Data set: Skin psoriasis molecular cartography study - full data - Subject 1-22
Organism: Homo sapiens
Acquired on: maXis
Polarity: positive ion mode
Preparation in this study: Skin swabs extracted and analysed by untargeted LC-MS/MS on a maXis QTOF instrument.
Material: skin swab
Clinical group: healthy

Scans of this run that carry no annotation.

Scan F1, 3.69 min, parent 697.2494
152.0452 <0.19>
175.0294 <0.13>
195.1487 <0.07>
248.1628 <0.16>
267.0171 <0.13>
321.1720 <0.12>
333.0371 <0.15>
365.1872 <0.12>
370.8773 <0.11>
401.1374 <0.12>
403.1695 <0.15>
408.4019 <0.13>
435.9458 <0.11>
439.1364 <0.16>
446.0009 <0.16>
458.2466 <0.13>
474.9975 <0.15>
516.1522 <0.12>
533.3119 <0.10>
544.1598 <0.22>
564.1235 <0.10>
599.2435 <0.09>
616.9579 <0.12>
621.9763 <0.10>
623.0288 <0.27>
633.2338 <0.15>
637.1805 <0.14>
648.2262 <0.10>
654.2169 <0.09>
678.3336 <0.04>
694.2537 <0.12>
697.2563 <1.00>

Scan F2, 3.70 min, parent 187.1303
89.0443 <0.07>
95.0170 <0.05>
99.0634 <0.09>
121.0923 <0.02>
122.0726 <0.09>
127.0929 <0.08>
128.0937 <0.05>
130.0279 <0.07>
159.9705 <0.09>
163.1142 <1.00>
164.1185 <0.24>
169.1254 <0.09>
181.1264 <0.22>
181.9504 <0.04>
187.1339 <0.15>

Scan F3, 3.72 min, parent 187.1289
128.0966 <0.03>
145.1051 <0.13>
163.1162 <1.00>
164.1148 <0.20>
181.1255 <0.47>
182.1257 <0.07>
187.1279 <0.07>

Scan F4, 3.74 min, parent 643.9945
191.0479 <0.71>
200.0731 <0.75>
207.1041 <0.53>
212.0961 <0.47>
241.1048 <0.75>
269.0767 <0.15>
293.0010 <0.57>
324.2242 <1.00>
328.1812 <0.45>
330.1212 <0.55>
339.1681 <0.89>
345.1394 <0.97>
349.1582 <0.59>
368.1249 <0.47>
378.0530 <0.71>
380.9275 <0.39>
443.2269 <0.32>
455.2698 <0.44>
483.1168 <0.44>
491.1405 <0.91>
494.1475 <0.83>
514.0135 <0.48>
540.1853 <0.48>
638.2269 <0.25>

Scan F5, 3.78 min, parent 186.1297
97.0427 <0.18>
115.0499 <0.13>
118.9416 <0.18>
127.0943 <0.13>
144.0015 <0.19>
145.0950 <0.17>
146.1025 <0.12>
163.1140 <1.00>
164.1203 <0.22>
165.1152 <0.18>
165.1848 <0.03>
167.1084 <0.16>
181.1248 <0.25>
186.1283 <0.96>

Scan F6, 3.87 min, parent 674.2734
80.9468 <0.14>
107.0479 <0.12>
145.1007 <0.18>
161.0543 <0.12>
174.0690 <0.06>
181.0486 <0.82>
189.0464 <0.10>
193.1120 <0.13>
195.0781 <0.12>
199.0646 <0.23>
231.0698 <0.10>
297.1498 <0.06>
306.1992 <0.10>
315.1540 <0.16>
325.1004 <0.07>
333.0945 <0.13>
338.1770 <0.09>
343.1035 <1.00>
344.1216 <0.08>
356.0278 <0.08>
391.0293 <0.06>
469.2186 <0.04>
520.0928 <0.07>
528.9736 <0.10>
543.0323 <0.12>
555.2488 <0.10>
583.3040 <0.05>
594.3230 <0.12>
623.3394 <0.07>
672.2825 <0.08>

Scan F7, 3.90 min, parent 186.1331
95.0131 <0.04>
99.0605 <0.02>
117.0728 <0.03>
127.0914 <0.16>
145.1047 <0.10>
163.1139 <1.00>
163.9736 <0.03>
164.1171 <0.18>
167.1067 <0.05>
180.0112 <0.03>
181.1240 <0.31>
182.1252 <0.04>

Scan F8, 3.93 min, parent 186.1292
75.0255 <0.06>
117.0515 <0.05>
127.1637 <0.02>
128.0978 <0.02>
140.1404 <0.05>
145.1044 <0.22>
163.1138 <1.00>
164.1155 <0.18>
168.0969 <0.06>
181.1227 <0.28>
182.1187 <0.05>
186.1290 <0.57>

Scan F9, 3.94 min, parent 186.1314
96.0153 <0.06>
97.9896 <0.05>
98.0671 <0.06>
99.0608 <0.09>
119.0533 <0.05>
121.0660 <0.07>
127.0893 <0.09>
128.0954 <0.04>
145.1082 <0.07>
146.1028 <0.05>
163.1153 <1.00>
164.1190 <0.07>
165.2142 <0.04>
181.1254 <0.46>
182.1291 <0.03>
186.1305 <0.60>

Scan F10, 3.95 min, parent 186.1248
79.0201 <0.03>
80.0220 <0.04>
97.9919 <0.05>
99.0571 <0.02>
111.0447 <0.02>
127.0919 <0.16>
127.9635 <0.02>
128.0997 <0.03>
145.1056 <0.04>
146.1009 <0.03>
163.1144 <1.00>
164.1182 <0.06>
181.1233 <0.43>
182.1393 <0.02>

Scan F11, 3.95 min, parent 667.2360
183.0606 <0.18>
191.0664 <0.19>
197.0857 <0.25>
227.1561 <0.19>
238.1192 <0.22>
307.1779 <0.05>
315.8624 <0.08>
339.1264 <0.23>
362.8461 <0.27>
371.2545 <0.06>
379.2138 <0.15>
387.1565 <0.09>
423.1391 <0.09>
425.2168 <0.15>
428.9647 <0.19>
440.9627 <0.16>
478.9411 <0.15>
497.0464 <0.34>
504.1530 <0.16>
525.2709 <0.29>
531.8376 <0.20>
540.0035 <0.25>
622.0298 <0.23>
634.2127 <0.15>
638.2009 <0.08>
648.3141 <0.18>
664.3380 <0.18>
667.2335 <1.00>

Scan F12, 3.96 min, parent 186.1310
127.0887 <0.06>
145.1087 <0.08>
159.0097 <0.03>
161.0970 <0.04>
163.1146 <1.00>
164.1182 <0.08>
181.0127 <0.05>
181.1268 <0.42>
182.1309 <0.03>
186.1314 <0.86>

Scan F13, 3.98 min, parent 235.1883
175.0815 <0.90>
179.0661 <1.00>
190.9853 <0.88>
210.9608 <0.82>
213.1134 <0.97>

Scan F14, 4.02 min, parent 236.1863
86.0940 <0.75>
102.0454 <0.33>
125.0298 <0.51>
181.0737 <0.47>
207.0412 <0.31>
209.0544 <0.49>
225.0594 <0.38>
236.1834 <1.00>

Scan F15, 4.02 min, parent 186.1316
89.0423 <0.05>
93.0760 <0.06>
99.0621 <0.07>
127.0928 <0.11>
129.0379 <0.05>
145.1052 <0.04>
163.1136 <1.00>
164.1141 <0.03>
172.0879 <0.06>
177.0163 <0.08>
181.1234 <0.58>
182.1184 <0.05>
186.1314 <0.58>

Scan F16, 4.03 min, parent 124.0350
98.9279 <0.26>
124.0366 <1.00>

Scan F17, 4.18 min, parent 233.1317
86.0979 <0.26>
91.0540 <0.20>
92.0603 <0.09>
105.0685 <0.05>
129.0679 <0.15>
191.0770 <0.24>
192.0898 <0.07>
192.9604 <0.13>
205.0941 <0.13>
218.1167 <0.16>
219.1019 <0.07>
233.1293 <1.00>

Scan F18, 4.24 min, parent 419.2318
113.0618 <0.07>
175.0948 <0.07>
181.1201 <0.10>
191.0668 <0.12>
193.1195 <0.03>
200.1223 <0.07>
209.0769 <0.04>
213.1136 <0.32>
227.1267 <0.25>
231.1263 <0.19>
240.8204 <0.02>
245.0824 <0.08>
245.1427 <0.15>
269.1617 <0.06>
292.1071 <0.08>
307.1257 <0.05>
311.1797 <0.06>
317.1325 <0.05>
318.0604 <0.07>
319.0348 <0.05>
321.1253 <0.08>
355.9584 <0.10>
377.0764 <0.05>
379.1078 <0.05>
383.1999 <0.11>
384.2094 <0.08>
385.1428 <0.08>
386.2214 <0.05>
388.9176 <0.05>
401.2145 <1.00>
402.2117 <0.09>
402.2394 <0.14>
403.2172 <0.05>
417.1680 <0.05>
417.3272 <0.04>
419.2310 <0.06>

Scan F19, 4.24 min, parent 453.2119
143.1079 <0.10>
187.0640 <0.18>
195.0534 <0.12>
199.1455 <0.09>
209.0783 <0.16>
225.1021 <0.15>
237.1027 <0.07>
261.0013 <0.09>
307.0903 <0.13>
311.2171 <0.12>
315.1116 <0.09>
352.2816 <0.06>
370.9331 <0.14>
383.2357 <0.12>
451.2159 <0.22>
451.2664 <0.25>
453.2073 <1.00>

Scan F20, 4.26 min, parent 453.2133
115.0532 <0.21>
123.0382 <0.27>
207.1101 <0.23>
227.0868 <0.16>
231.0265 <0.28>
231.1195 <0.08>
245.0191 <0.27>
248.7955 <0.10>
251.1247 <0.28>
265.1048 <0.29>
267.1598 <0.16>
282.0851 <0.32>
337.0706 <0.32>
359.3734 <0.26>
364.2120 <0.25>
367.6654 <0.05>
373.0971 <0.09>
376.2263 <0.27>
380.7550 <0.06>
385.0851 <0.29>
417.2226 <0.19>
429.1649 <0.12>
433.2692 <0.22>
435.2331 <0.20>
438.2284 <0.12>
451.2243 <0.25>
451.2675 <0.33>
453.2093 <1.00>

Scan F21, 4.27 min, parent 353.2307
172.1014 <0.49>
175.1279 <1.00>
207.1193 <0.48>
292.1332 <0.56>
293.1261 <0.56>
295.1135 <0.70>
305.1460 <0.24>
311.1410 <0.82>
320.2965 <0.38>
331.2103 <0.43>
337.2171 <0.52>
351.2080 <0.67>

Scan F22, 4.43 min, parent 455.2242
164.0764 <0.08>
194.0534 <0.10>
211.0994 <0.15>
229.1328 <0.06>
263.0795 <0.12>
269.1087 <0.07>
271.1100 <0.06>
308.1094 <0.07>
313.2007 <0.03>
319.1512 <0.06>
334.2720 <0.12>
349.1767 <0.03>
352.1370 <0.08>
383.2084 <0.10>
404.2891 <0.06>
409.0199 <0.05>
413.1956 <0.06>
435.1544 <0.06>
452.2786 <0.09>
453.1612 <0.09>
453.2357 <0.05>
455.2296 <1.00>

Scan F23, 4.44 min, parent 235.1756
86.0937 <1.00>
99.9872 <0.37>
102.9263 <0.29>

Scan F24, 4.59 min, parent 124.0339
107.0844 <0.14>
124.0378 <1.00>

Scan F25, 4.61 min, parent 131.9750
86.0914 <1.00>
88.3544 <0.80>

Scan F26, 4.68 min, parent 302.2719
95.0848 <0.11>
137.0566 <0.14>
161.0016 <0.17>
183.1196 <0.09>
183.1756 <0.27>
184.1700 <0.15>
185.1943 <0.13>
200.2009 <0.23>
208.0494 <0.10>
236.2333 <0.28>
237.2366 <0.14>
242.0967 <0.12>
256.2636 <0.16>
266.2467 <1.00>
267.2420 <0.12>
268.1974 <0.14>
268.2466 <0.10>
284.2574 <0.32>
286.1573 <0.10>
302.2758 <0.26>

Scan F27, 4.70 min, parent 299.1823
165.1739 <0.08>
209.9233 <0.08>
220.0421 <0.09>
227.1948 <0.06>
235.1246 <0.10>
241.1379 <0.10>
242.1006 <0.08>
256.1052 <0.07>
257.2423 <0.07>
258.2452 <0.08>
275.2613 <0.07>
299.1833 <1.00>

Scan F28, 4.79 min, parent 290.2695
93.0557 <0.20>
122.0852 <0.22>
153.0138 <0.15>
185.1130 <0.14>
202.0752 <0.13>
206.1487 <0.04>
218.1185 <0.15>
221.9963 <0.17>
223.1168 <0.16>
231.1628 <0.10>
242.2426 <0.12>
269.0435 <0.08>
288.2887 <0.14>
290.2724 <1.00>

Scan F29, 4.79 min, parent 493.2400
81.0056 <0.06>
155.0684 <0.18>
201.1310 <0.11>
247.1706 <0.15>
249.1090 <0.35>
252.1117 <0.14>
273.1826 <0.19>
306.1301 <0.10>
343.2810 <0.19>
385.2058 <0.08>
409.1621 <0.09>
493.2444 <1.00>

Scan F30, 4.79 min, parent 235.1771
86.1000 <0.95>
88.9488 <0.28>
217.1194 <1.00>

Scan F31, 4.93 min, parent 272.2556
189.1130 <0.23>
195.0288 <0.17>
197.1573 <0.19>
231.1170 <0.21>
249.0779 <0.12>
255.2539 <0.05>
272.2567 <1.00>

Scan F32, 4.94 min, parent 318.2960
106.0304 <0.04>
111.1136 <0.07>
113.0784 <0.05>
161.7965 <0.04>
179.1394 <0.08>
182.1910 <0.04>
197.1929 <0.06>
198.1881 <0.05>
199.0675 <0.05>
206.9506 <0.05>
214.2126 <0.02>
215.0681 <0.05>
216.2252 <0.04>
217.2304 <0.04>
224.2429 <0.04>
229.1559 <0.04>
250.2525 <0.39>
251.2535 <0.12>
252.2751 <0.07>
261.2416 <0.09>
262.2641 <0.03>
263.2556 <0.03>
278.1844 <0.05>
278.2441 <0.08>
279.0633 <0.05>
279.2371 <0.05>
280.2631 <1.00>
281.2666 <0.66>
281.7560 <0.03>
282.2636 <0.08>
289.2176 <0.04>
295.9901 <0.04>
298.2722 <0.32>
299.2719 <0.11>
316.2832 <0.24>

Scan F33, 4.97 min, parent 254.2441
111.0787 <0.76>
123.0425 <0.63>
190.0154 <0.45>
195.0147 <0.42>
229.9919 <0.80>
236.2342 <1.00>
237.1448 <0.29>

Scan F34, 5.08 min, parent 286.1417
147.1130 <0.61>
200.9343 <0.59>
201.0581 <1.00>
201.7604 <0.30>
267.1969 <0.56>
269.0005 <0.57>
273.1379 <0.68>

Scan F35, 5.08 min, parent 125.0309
84.9598 <1.00>

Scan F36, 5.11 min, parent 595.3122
166.0595 <0.08>
220.9259 <0.13>
228.1608 <0.13>
246.1543 <0.13>
247.1293 <0.14>
264.1615 <0.04>
317.1604 <0.14>
330.8856 <0.05>
333.2054 <0.13>
349.1642 <0.14>
355.1892 <0.07>
377.1921 <0.08>
379.1848 <0.09>
389.1961 <0.08>
396.9386 <0.09>
409.0516 <0.08>
409.1624 <0.10>
413.1380 <0.08>
435.2917 <0.14>
450.2595 <0.09>
453.2620 <0.03>
525.3554 <0.07>
551.2538 <0.11>
551.3244 <0.17>
563.3397 <0.09>
575.3129 <0.07>
577.3232 <0.06>
592.0562 <0.08>
593.2725 <0.11>
595.3052 <1.00>

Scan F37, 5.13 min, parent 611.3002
128.0749 <0.24>
151.1051 <0.19>
161.1283 <0.14>
178.0559 <0.12>
193.0775 <0.11>
211.1012 <0.11>
253.0714 <0.09>
265.1120 <0.19>
279.0446 <0.13>
297.1670 <0.13>
321.2147 <0.17>
327.2382 <0.12>
355.0859 <0.10>
379.1154 <0.10>
385.2277 <0.10>
393.0157 <0.06>
405.1633 <0.07>
409.1670 <0.12>
423.1996 <0.72>
424.2104 <0.10>
437.2254 <0.14>
448.9604 <0.12>
465.1979 <0.16>
490.1790 <0.07>
495.2686 <0.09>
539.2739 <0.03>
577.2560 <0.10>
597.3795 <0.11>
609.3227 <0.10>
611.3002 <1.00>

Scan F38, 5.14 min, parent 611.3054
99.0808 <0.08>
196.0699 <0.07>
209.1572 <0.08>
211.0936 <0.05>
213.1103 <0.04>
227.1218 <0.06>
227.1385 <0.05>
228.1426 <0.07>
247.1324 <0.06>
253.0907 <0.05>
267.1538 <0.04>
283.0920 <0.06>
292.1195 <0.08>
298.1700 <0.07>
309.0198 <0.06>
332.1611 <0.08>
337.2353 <0.04>
341.2122 <0.06>
379.2055 <0.06>
384.2277 <0.09>
413.9393 <0.06>
417.2465 <0.05>
417.3275 <0.08>
423.2033 <0.29>
425.2170 <0.05>
437.1936 <0.04>
437.2273 <0.08>
450.9748 <0.07>
457.1710 <0.04>
474.1892 <0.04>
478.2047 <0.05>
481.2927 <0.05>
518.3286 <0.06>
608.3851 <0.04>
609.2958 <0.06>
611.3093 <1.00>

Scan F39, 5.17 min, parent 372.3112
93.0703 <0.42>
97.0618 <0.42>
109.0633 <0.30>
125.0462 <0.09>
179.0198 <0.24>
183.0975 <0.28>
209.0445 <0.22>
219.0625 <0.19>
229.9305 <0.10>
242.9276 <0.34>
253.2202 <1.00>
254.2214 <0.32>
335.9512 <0.32>
339.1548 <0.37>
353.3805 <0.33>
355.2128 <0.34>

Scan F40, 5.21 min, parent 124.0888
123.0928 <0.10>
124.0392 <0.28>
124.0887 <1.00>
